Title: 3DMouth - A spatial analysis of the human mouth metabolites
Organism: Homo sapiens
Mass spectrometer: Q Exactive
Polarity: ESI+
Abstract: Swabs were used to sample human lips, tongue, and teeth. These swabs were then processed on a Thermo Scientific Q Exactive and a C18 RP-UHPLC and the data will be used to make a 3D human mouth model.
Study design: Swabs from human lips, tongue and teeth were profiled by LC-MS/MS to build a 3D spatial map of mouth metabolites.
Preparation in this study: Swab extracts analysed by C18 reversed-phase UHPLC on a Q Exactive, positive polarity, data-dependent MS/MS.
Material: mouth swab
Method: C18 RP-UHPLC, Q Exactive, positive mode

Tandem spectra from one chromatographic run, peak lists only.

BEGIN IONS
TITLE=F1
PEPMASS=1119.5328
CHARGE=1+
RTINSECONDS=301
111.0442 18
149.0708 12
155.0701 100
173.0807 27
193.0970 19
217.1068 31
259.1073 31
261.1329 9
365.1702 14
433.2061 14
END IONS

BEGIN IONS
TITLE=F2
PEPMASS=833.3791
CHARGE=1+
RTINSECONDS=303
83.0496 9
111.0443 42
129.0546 19
155.0701 100
156.0734 8
173.0807 42
217.1068 35
229.1067 14
433.2065 11
833.3767 44
END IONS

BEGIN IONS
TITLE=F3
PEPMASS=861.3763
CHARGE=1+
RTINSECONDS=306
111.0442 20
149.0708 35
155.0701 100
173.0808 25
193.0970 28
217.1068 33
219.0762 41
259.1073 29
365.1701 28
433.2062 12
END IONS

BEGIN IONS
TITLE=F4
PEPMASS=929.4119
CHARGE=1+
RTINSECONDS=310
111.0443 19
155.0701 100
156.0734 9
173.0807 31
217.1068 40
219.0761 44
261.1329 8
389.1801 7
433.2063 17
649.3059 7
END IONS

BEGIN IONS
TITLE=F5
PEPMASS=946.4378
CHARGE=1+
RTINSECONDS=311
111.0443 17
155.0701 100
156.0734 9
173.0807 31
217.1068 40
219.0761 45
261.1329 8
281.1127 7
433.2064 19
649.3056 9
END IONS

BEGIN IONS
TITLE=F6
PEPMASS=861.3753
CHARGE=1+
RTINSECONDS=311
111.0443 23
149.0709 37
155.0701 100
173.0808 30
193.0970 31
217.1069 40
219.0761 45
259.1075 37
365.1701 31
433.2063 17
END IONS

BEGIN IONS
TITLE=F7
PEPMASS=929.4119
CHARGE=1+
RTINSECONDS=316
111.0443 17
155.0701 100
156.0757 9
173.0807 29
217.1068 40
219.0761 39
261.1332 8
389.1803 7
433.2062 18
649.3053 8
END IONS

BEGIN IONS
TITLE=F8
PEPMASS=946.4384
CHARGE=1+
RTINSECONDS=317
111.0442 17
155.0701 100
156.0735 9
173.0808 29
217.1068 40
219.0762 38
261.1330 9
433.2064 21
649.3068 10
929.4088 7
END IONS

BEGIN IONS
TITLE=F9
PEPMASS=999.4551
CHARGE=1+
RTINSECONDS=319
111.0443 37
129.0546 16
155.0701 100
173.0807 47
185.0809 17
193.0971 25
217.1068 39
259.1074 50
365.1700 23
401.1801 29
END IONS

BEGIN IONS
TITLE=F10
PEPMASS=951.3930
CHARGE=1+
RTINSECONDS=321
155.0706 1
473.2086 1
759.3553 1
777.3693 1
907.4017 2
908.4049 1
951.3931 100
END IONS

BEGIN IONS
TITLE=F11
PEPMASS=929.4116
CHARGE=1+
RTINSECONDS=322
111.0442 19
155.0701 100
156.0734 8
173.0807 31
217.1068 42
219.0761 47
261.1328 9
281.1126 8
433.2061 20
649.3058 8
END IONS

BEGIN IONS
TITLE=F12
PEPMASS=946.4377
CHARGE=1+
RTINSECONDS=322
111.0442 20
155.0701 100
156.0734 8
173.0807 29
217.1068 39
219.0761 47
261.1328 9
281.1128 8
433.2062 20
649.3057 9
END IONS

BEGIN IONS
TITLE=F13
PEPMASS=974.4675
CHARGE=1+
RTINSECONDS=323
111.0442 16
155.0701 100
156.0734 8
173.0807 31
217.1068 45
219.0761 48
261.1329 10
281.1127 10
433.2065 24
649.3056 11
END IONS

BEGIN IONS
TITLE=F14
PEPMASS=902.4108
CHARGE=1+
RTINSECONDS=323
111.0443 16
155.0701 100
156.0736 8
173.0807 34
217.1068 39
219.0762 38
261.1329 12
389.1802 11
433.2066 17
885.3843 8
END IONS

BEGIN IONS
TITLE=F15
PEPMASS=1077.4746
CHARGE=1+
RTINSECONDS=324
111.0443 21
149.0709 29
155.0701 100
173.0807 28
193.0970 25
217.1068 32
219.0762 33
259.1073 31
365.1701 18
433.2062 11
END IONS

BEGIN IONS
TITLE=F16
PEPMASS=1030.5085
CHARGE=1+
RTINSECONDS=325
111.0443 21
149.0708 9
155.0701 100
173.0807 23
193.0970 15
217.1069 21
231.1126 13
259.1073 48
303.1332 14
1013.4659 11
END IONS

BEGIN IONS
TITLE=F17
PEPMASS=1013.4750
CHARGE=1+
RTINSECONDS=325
111.0443 19
155.0701 100
173.0807 21
193.0971 15
217.1068 22
231.1125 13
251.0798 11
259.1074 46
303.1335 14
361.1165 16
END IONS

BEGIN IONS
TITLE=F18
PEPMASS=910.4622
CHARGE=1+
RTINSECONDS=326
83.0497 5
111.0443 13
155.0701 100
156.0735 5
173.0807 25
217.1068 28
389.1801 6
433.2063 9
865.4051 28
866.4078 6
END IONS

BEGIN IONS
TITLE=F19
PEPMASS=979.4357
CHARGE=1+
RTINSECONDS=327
111.0442 38
129.0547 18
155.0701 100
173.0807 63
185.0806 12
217.1068 41
389.1794 12
401.1800 42
433.2062 12
617.2795 15
END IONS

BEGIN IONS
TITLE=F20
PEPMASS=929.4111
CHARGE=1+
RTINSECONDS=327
111.0442 17
155.0701 100
156.0734 9
173.0807 28
217.1068 39
219.0762 42
261.1329 8
433.2063 22
435.1735 8
649.3058 9
END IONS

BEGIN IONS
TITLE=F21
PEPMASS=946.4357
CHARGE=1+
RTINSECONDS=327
111.0443 16
155.0701 100
173.0807 34
217.1068 43
219.0762 43
261.1327 11
281.1127 11
389.1801 9
433.2065 28
649.3089 13
END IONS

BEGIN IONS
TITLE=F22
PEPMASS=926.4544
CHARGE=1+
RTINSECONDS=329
83.0497 6
111.0443 13
155.0701 100
156.0734 10
173.0807 26
217.1068 25
433.2063 7
865.4048 7
909.4313 9
910.4337 6
END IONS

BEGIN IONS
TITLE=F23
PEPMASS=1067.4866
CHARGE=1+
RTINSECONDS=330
83.0496 10
111.0443 33
129.0546 14
155.0701 100
173.0807 43
185.0806 9
200.2369 15
217.1068 34
401.1802 25
433.2062 15
END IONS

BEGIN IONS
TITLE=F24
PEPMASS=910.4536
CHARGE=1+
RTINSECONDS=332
83.0496 7
111.0442 15
155.0701 100
156.0734 10
173.0807 24
217.1068 23
261.1329 5
389.1803 5
433.2061 6
865.4051 11
END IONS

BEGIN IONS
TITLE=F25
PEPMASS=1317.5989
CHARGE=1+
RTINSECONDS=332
111.0442 11
155.0701 75
156.0734 14
173.0806 17
217.1067 15
251.0798 10
430.1667 9
452.1796 100
452.6812 55
453.1823 20
END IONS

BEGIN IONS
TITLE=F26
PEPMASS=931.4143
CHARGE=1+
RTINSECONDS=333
111.0443 5
155.0701 25
156.0757 6
173.0808 7
217.1068 9
218.1104 3
219.0761 9
220.0801 3
434.2098 3
931.4133 100
END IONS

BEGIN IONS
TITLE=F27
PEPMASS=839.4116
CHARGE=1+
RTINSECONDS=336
111.0443 15
129.0546 6
129.0910 33
155.0701 100
156.0734 10
173.0807 33
217.1068 36
261.1328 6
389.1801 9
433.2063 17
END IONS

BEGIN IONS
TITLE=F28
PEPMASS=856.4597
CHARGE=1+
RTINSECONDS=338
111.0443 15
129.0911 57
155.0702 100
156.0735 8
173.0808 24
217.1069 39
261.1329 9
345.1904 11
433.2065 31
649.3062 12
END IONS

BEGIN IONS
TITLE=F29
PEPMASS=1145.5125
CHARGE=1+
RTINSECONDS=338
83.0496 7
111.0443 16
155.0701 100
156.0734 8
173.0807 28
217.1068 32
219.0762 35
261.1329 7
433.2064 13
649.3056 6
END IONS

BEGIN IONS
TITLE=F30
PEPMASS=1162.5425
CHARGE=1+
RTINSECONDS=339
111.0443 16
155.0701 100
156.0734 8
173.0807 28
217.1068 36
219.0762 36
261.1327 7
389.1801 6
433.2065 16
649.3056 7
END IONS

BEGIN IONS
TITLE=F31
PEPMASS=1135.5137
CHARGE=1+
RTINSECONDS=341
103.0768 2
155.0700 4
270.2885 2
270.3151 34
271.3185 9
689.3105 2
1135.5121 100
END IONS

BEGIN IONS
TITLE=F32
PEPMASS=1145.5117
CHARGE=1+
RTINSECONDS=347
83.0496 6
111.0442 18
155.0700 100
156.0733 8
173.0807 26
217.1067 33
219.0760 38
261.1328 7
389.1800 6
433.2061 13
END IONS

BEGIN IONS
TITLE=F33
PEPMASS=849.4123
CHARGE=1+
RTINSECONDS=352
83.0497 7
111.0443 22
129.0547 10
155.0701 100
156.0734 8
173.0807 43
217.1068 32
389.1803 11
433.2063 8
849.4128 7
END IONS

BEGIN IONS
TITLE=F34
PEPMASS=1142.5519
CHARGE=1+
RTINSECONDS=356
83.0497 7
111.0443 15
129.0546 5
155.0701 100
156.0734 8
173.0807 25
217.1068 24
261.1330 6
389.1801 6
433.2065 7
END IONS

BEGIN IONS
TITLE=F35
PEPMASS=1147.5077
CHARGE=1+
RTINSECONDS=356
111.0457 13
155.0702 83
156.0737 20
173.0807 22
217.1069 23
218.1140 6
219.0764 22
220.0826 6
433.2137 7
1147.5114 100
END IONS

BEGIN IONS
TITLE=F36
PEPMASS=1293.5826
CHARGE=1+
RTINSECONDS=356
111.0443 20
149.0709 26
155.0702 100
173.0808 25
193.0971 22
217.1069 32
219.0762 31
259.1074 34
365.1703 18
433.2062 10
END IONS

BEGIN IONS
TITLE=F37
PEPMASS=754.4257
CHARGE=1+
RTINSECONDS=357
89.0602 11
103.0757 100
111.0443 15
147.1014 28
155.0701 83
173.0808 24
195.0502 25
217.1069 28
225.0426 12
433.2066 11
END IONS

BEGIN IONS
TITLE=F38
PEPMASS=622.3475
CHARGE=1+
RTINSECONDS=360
89.0601 6
103.0757 100
147.1014 27
155.0701 17
169.0345 7
183.0502 9
195.0502 29
217.1067 6
221.0657 10
225.0424 9
END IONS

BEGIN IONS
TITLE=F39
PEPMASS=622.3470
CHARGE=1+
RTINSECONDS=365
89.0602 6
95.0163 5
103.0757 100
147.0471 12
147.1014 28
155.0701 18
173.0806 7
217.1067 8
237.0789 14
255.0894 7
END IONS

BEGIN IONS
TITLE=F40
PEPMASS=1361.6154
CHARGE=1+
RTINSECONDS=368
83.0497 7
111.0443 17
129.0546 5
155.0701 100
156.0735 7
173.0808 25
217.1069 28
219.0761 32
325.1388 6
433.2064 11
END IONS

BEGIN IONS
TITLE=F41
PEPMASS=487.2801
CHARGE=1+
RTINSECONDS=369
103.0757 7
123.0805 100
124.0838 9
175.0500 12
193.0606 60
297.1229 14
315.1334 33
316.1367 6
411.2274 32
412.2305 10
END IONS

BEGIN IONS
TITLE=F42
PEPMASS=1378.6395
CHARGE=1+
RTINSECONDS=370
83.0496 6
111.0442 15
155.0701 100
156.0734 7
173.0807 25
217.1068 30
219.0762 33
261.1330 7
389.1801 6
433.2063 12
END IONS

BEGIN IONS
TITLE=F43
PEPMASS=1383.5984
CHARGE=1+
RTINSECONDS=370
103.0763 3
111.0448 8
127.0754 2
155.0700 27
156.0742 3
173.0823 8
217.1071 7
251.0821 3
1037.9219 2
1383.5917 100
END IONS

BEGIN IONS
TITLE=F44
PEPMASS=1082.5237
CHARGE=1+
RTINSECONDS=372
83.0497 7
111.0442 16
127.0754 4
129.0546 7
155.0701 100
156.0734 12
173.0807 28
217.1068 25
389.1794 6
433.2065 6
END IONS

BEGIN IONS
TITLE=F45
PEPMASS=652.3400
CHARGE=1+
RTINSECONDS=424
89.0601 12
103.0757 100
133.0859 6
147.1014 23
155.0701 19
173.0809 6
183.0501 7
195.0502 17
225.0427 9
299.0611 7
END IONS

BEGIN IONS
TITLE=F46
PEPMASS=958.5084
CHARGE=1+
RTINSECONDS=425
89.0602 9
103.0757 100
147.1014 19
155.0701 19
283.0301 22
285.0094 22
297.0456 92
298.0462 26
299.0429 8
301.0405 6
END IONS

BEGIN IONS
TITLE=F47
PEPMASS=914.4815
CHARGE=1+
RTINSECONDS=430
89.0602 8
103.0757 91
111.0442 8
147.1014 21
155.0701 25
173.0807 10
283.0300 20
285.0092 19
297.0456 100
298.0461 28
END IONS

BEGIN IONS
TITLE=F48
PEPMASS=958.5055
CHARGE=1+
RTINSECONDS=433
89.0601 11
103.0756 95
147.1014 22
155.0701 20
283.0298 23
285.0089 23
286.0090 7
297.0455 100
298.0460 26
299.0422 8
END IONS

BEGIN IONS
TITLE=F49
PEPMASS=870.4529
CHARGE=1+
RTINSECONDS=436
89.0602 10
103.0757 75
133.0857 6
147.1014 16
155.0701 17
283.0299 22
285.0092 19
297.0456 100
298.0463 28
299.0428 8
END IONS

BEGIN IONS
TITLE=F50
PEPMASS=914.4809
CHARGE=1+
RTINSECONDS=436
89.0602 11
103.0757 93
147.1014 18
155.0701 17
283.0300 23
285.0092 21
286.0096 6
297.0456 100
298.0461 27
299.0428 9
END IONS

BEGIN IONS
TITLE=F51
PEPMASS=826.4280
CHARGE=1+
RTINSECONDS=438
89.0601 14
103.0757 100
133.0857 7
147.1015 19
155.0701 19
283.0300 14
285.0093 16
297.0456 95
298.0464 25
299.0419 8
END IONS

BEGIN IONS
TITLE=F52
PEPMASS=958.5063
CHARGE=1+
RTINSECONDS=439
89.0601 12
103.0757 100
147.1013 21
155.0701 48
173.0807 15
217.1066 16
283.0298 20
285.0091 21
297.0456 91
298.0461 24
END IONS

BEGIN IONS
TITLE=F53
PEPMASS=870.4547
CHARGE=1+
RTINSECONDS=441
103.0757 75
111.0443 21
147.1014 16
155.0701 100
173.0808 25
217.1068 26
283.0300 16
285.0093 16
297.0456 79
298.0464 20
END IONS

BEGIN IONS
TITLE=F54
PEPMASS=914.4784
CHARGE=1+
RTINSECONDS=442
89.0601 13
103.0757 100
133.0858 6
147.0471 7
147.1014 19
155.0701 18
283.0300 18
285.0085 16
297.0456 89
298.0461 23
END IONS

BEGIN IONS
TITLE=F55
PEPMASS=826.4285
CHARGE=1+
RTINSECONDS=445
89.0602 11
103.0757 100
133.0859 7
147.1014 20
155.0701 20
283.0301 18
285.0092 15
297.0457 96
298.0462 26
299.0423 9
END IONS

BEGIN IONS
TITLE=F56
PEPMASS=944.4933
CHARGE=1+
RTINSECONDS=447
89.0602 12
103.0757 43
111.0443 10
133.0859 7
147.1015 12
155.0702 44
173.0807 11
217.1068 10
299.0614 100
300.0620 27
END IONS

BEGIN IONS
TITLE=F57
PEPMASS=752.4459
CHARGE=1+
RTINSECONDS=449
89.0601 12
103.0756 100
104.0789 5
133.0858 7
147.0470 9
147.1013 27
221.0838 6
239.0945 32
240.0953 7
752.4446 8
END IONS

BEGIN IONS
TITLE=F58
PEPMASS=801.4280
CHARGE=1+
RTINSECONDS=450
95.0162 2
103.0756 26
104.0789 1
133.0858 3
147.0489 2
147.1013 5
155.0701 4
217.1072 2
281.2521 2
801.4261 100
END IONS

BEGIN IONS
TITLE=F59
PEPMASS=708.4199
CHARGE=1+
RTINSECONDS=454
89.0602 9
103.0757 100
104.0790 5
133.0859 5
147.0470 11
147.1014 26
207.0864 5
239.0946 29
240.0953 7
708.4195 9
END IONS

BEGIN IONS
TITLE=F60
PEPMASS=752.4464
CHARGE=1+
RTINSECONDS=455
89.0602 13
103.0757 100
104.0790 5
133.0859 7
147.0471 10
147.1014 29
239.0946 27
240.0954 6
299.0611 8
752.4457 9
END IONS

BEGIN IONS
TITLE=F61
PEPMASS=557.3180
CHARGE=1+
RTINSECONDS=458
89.0602 8
95.0163 10
103.0757 100
104.0790 6
147.0471 17
147.1014 13
167.0554 5
181.0710 7
191.0732 5
207.0865 4
END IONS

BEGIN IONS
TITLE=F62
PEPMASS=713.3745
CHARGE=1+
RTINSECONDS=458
89.0602 8
91.0578 3
95.0163 4
103.0757 43
104.0792 2
133.0860 5
147.0472 4
147.1015 8
155.0701 4
713.3745 100
END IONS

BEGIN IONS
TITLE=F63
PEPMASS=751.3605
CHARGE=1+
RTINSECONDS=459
89.0602 18
103.0757 70
133.0859 11
147.1015 19
239.0947 17
281.0503 6
283.0295 6
299.0614 100
300.0619 28
301.0592 10
END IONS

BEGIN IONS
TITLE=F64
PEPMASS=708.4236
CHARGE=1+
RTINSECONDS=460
89.0602 15
103.0757 100
133.0859 7
147.0471 9
147.1014 24
239.0946 26
240.0949 6
299.0612 29
300.0618 24
301.0589 15
END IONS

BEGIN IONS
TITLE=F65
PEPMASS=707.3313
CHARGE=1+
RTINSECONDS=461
89.0602 15
103.0757 74
133.0859 9
147.1014 18
239.0947 22
281.0504 6
283.0295 6
299.0613 100
300.0618 28
301.0593 9
END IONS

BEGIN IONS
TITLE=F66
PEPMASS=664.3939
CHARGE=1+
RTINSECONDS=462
89.0602 10
103.0757 100
133.0859 6
147.0471 11
147.1015 24
239.0946 25
299.0614 10
300.0621 9
301.0593 6
664.3929 8
END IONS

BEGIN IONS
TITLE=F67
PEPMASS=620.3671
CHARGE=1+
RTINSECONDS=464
89.0602 6
103.0757 100
104.0789 5
147.0470 11
147.1014 30
181.0708 6
207.0864 10
239.0946 23
251.1125 10
620.3669 8
END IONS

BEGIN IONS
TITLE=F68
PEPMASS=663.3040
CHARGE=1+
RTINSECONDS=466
89.0601 13
103.0757 63
133.0858 8
147.0471 7
147.1014 15
239.0946 24
283.0287 6
299.0612 100
300.0618 31
301.0589 11
END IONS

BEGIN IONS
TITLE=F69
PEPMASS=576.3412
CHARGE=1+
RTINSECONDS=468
89.0601 5
103.0756 100
104.0789 5
147.1014 26
159.1015 4
181.0708 8
207.0864 14
239.0945 19
251.1125 10
576.3414 5
END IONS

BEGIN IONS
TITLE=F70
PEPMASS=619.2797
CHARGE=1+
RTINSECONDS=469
89.0601 12
91.0578 6
103.0756 56
133.0858 6
147.1014 13
239.0946 23
283.0292 6
299.0612 100
300.0617 30
301.0589 11
END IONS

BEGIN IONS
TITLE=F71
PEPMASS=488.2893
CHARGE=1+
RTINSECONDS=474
103.0757 100
104.0790 5
147.1014 24
181.0709 10
207.0865 8
239.0947 11
251.1125 13
252.1143 3
END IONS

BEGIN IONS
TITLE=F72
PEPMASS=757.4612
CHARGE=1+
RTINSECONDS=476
89.0602 6
91.0579 3
103.0757 38
133.0857 3
147.0471 3
147.1013 8
155.0700 4
283.2626 6
345.1517 4
757.4597 100
END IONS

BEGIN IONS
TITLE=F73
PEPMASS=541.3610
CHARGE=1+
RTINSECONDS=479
89.0602 2
91.0580 1
103.0757 7
129.0526 1
133.0858 1
147.0475 1
147.1034 1
427.2941 1
453.3085 1
541.3608 100
END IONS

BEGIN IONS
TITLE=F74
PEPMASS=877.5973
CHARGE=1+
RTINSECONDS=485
89.0602 5
95.0164 3
103.0757 37
133.0862 3
147.0473 3
147.1015 8
155.0702 3
270.3159 3
595.3284 2
877.5846 100
END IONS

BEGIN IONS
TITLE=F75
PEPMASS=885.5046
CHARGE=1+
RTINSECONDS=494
89.0602 5
95.0163 3
103.0757 36
133.0860 3
147.0469 2
147.1015 8
225.0432 2
309.2778 2
473.1985 7
885.5077 100
END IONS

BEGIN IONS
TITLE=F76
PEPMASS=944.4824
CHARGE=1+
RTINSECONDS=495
89.0602 9
91.0578 11
103.0757 100
107.0526 9
147.1015 22
270.3151 18
285.0099 7
359.0284 8
371.0646 40
372.0647 14
END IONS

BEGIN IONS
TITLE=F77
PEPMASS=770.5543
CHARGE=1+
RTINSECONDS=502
89.0602 38
103.0757 100
104.0791 6
133.0860 28
147.1015 31
177.1146 7
309.2783 7
341.2169 22
457.3418 36
458.3453 11
END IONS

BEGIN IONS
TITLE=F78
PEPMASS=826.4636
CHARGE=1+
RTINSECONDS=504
89.0601 11
91.0578 6
103.0757 100
133.0859 6
147.0471 10
147.1014 26
225.0426 33
226.0429 7
237.0787 6
826.4630 6
END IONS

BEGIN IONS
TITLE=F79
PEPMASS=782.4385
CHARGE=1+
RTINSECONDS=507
89.0602 8
103.0757 100
104.0790 5
133.0860 5
147.0471 11
147.1014 27
225.0427 28
226.0429 5
237.0789 6
782.4373 7
END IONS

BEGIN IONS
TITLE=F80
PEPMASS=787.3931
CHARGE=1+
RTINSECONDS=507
89.0602 4
91.0579 1
95.0164 2
103.0757 28
104.0789 2
133.0861 2
147.0470 2
147.1015 6
155.0702 1
787.3932 100
END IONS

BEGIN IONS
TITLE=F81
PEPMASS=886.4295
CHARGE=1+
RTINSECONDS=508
89.0602 17
91.0578 46
103.0757 82
147.1014 22
285.0093 48
309.2782 31
355.0694 100
356.0699 37
357.0677 13
373.0800 17
END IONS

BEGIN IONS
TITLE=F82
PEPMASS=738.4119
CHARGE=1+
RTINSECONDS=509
89.0601 7
91.0578 5
103.0756 100
104.0789 5
147.0470 11
147.1014 25
225.0425 28
226.0430 5
237.0786 8
738.4111 6
END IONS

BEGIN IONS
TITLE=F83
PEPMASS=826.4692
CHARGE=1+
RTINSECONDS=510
89.0601 14
91.0578 14
103.0757 100
133.0859 8
147.0470 9
147.1014 25
225.0425 30
309.2782 13
355.0696 8
356.0696 7
END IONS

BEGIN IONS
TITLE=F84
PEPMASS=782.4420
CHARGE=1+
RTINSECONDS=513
89.0602 11
91.0578 12
103.0757 100
133.0859 7
147.0471 10
147.1014 26
225.0426 25
309.2784 6
355.0695 6
356.0699 5
END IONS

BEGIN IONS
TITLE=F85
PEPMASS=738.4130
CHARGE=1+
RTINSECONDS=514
89.0601 7
91.0578 7
103.0756 100
104.0789 5
147.0471 12
147.1014 26
225.0425 26
226.0467 6
237.0787 7
738.4110 6
END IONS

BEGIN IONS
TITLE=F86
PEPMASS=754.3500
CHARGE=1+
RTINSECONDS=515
91.0578 44
103.0756 48
147.1013 14
285.0092 45
286.0094 11
309.2782 21
355.0694 100
356.0698 37
357.0674 11
373.0798 15
END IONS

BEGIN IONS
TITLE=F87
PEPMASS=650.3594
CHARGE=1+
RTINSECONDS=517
103.0757 100
104.0789 5
147.0471 4
147.1014 25
207.0867 7
225.0426 21
237.0789 13
251.1126 4
255.0896 5
281.1049 5
END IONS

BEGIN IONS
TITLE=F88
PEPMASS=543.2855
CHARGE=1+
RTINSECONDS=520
89.0602 9
91.0578 7
103.0757 100
147.0472 6
147.1035 13
225.0425 11
237.0831 28
238.0842 7
249.0789 8
309.2784 8
END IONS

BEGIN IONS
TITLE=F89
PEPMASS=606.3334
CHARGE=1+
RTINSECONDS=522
91.0578 4
103.0757 100
104.0790 5
147.1015 33
181.0709 6
207.0865 10
225.0427 18
237.0790 17
255.0895 7
281.1051 6
END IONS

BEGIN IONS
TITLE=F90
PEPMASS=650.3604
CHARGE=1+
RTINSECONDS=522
89.0602 6
91.0578 10
103.0757 100
104.0790 5
147.1014 26
207.0866 7
225.0426 21
237.0790 12
255.0897 5
309.2785 10
END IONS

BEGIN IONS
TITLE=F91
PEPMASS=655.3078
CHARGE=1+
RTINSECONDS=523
89.0602 8
91.0579 3
95.0162 4
103.0757 57
104.0790 4
133.0859 4
147.0470 5
147.1014 12
225.0422 3
655.3146 100
END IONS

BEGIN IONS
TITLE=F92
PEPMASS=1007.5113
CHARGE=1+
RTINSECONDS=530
89.0602 13
91.0587 4
95.0162 7
103.0757 97
104.0801 4
133.0876 6
147.0470 7
147.1014 24
299.0664 4
1007.5061 100
END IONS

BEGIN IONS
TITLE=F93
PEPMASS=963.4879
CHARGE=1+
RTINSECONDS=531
89.0602 9
95.0163 6
103.0756 88
104.0789 5
133.0859 6
147.0470 5
147.1014 18
225.0423 4
270.3148 10
963.4793 100
END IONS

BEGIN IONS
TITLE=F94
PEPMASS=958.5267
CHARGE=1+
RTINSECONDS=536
89.0602 7
95.0163 5
103.0757 100
104.0790 4
147.0471 5
147.1014 22
167.0554 4
181.0708 4
225.0427 5
299.0615 12
END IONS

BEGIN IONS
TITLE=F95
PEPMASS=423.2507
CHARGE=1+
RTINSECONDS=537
103.0757 32
116.9721 33
173.0106 53
174.9901 71
177.0081 52
189.0056 94
203.0211 35
359.2088 100
377.2193 76
395.2296 31
END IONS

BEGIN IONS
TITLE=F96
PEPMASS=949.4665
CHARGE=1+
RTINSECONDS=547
89.0602 10
91.0579 3
95.0163 5
103.0757 72
104.0791 4
133.0856 4
147.0472 5
147.1014 14
270.3153 8
949.4650 100
END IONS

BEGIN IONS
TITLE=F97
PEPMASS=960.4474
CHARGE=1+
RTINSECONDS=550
89.0602 15
91.0578 30
103.0757 100
133.0859 9
147.1015 24
167.0554 17
359.0280 77
360.0282 23
429.0884 35
430.0890 14
END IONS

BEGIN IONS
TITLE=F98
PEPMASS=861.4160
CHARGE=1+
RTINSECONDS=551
89.0602 5
91.0580 2
95.0163 4
103.0757 44
104.0789 3
133.0860 3
147.0470 3
147.1015 9
225.0425 2
861.4130 100
END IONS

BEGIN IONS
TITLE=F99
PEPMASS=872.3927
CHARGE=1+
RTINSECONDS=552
89.0602 12
91.0578 42
103.0757 75
147.1014 19
167.0553 21
359.0279 100
360.0284 32
361.0261 11
429.0882 53
430.0889 22
END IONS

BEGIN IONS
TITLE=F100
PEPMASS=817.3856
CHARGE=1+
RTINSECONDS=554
87.0444 2
89.0601 5
95.0163 4
103.0757 46
104.0789 3
133.0859 3
147.0471 4
147.1014 10
225.0429 2
817.3865 100
END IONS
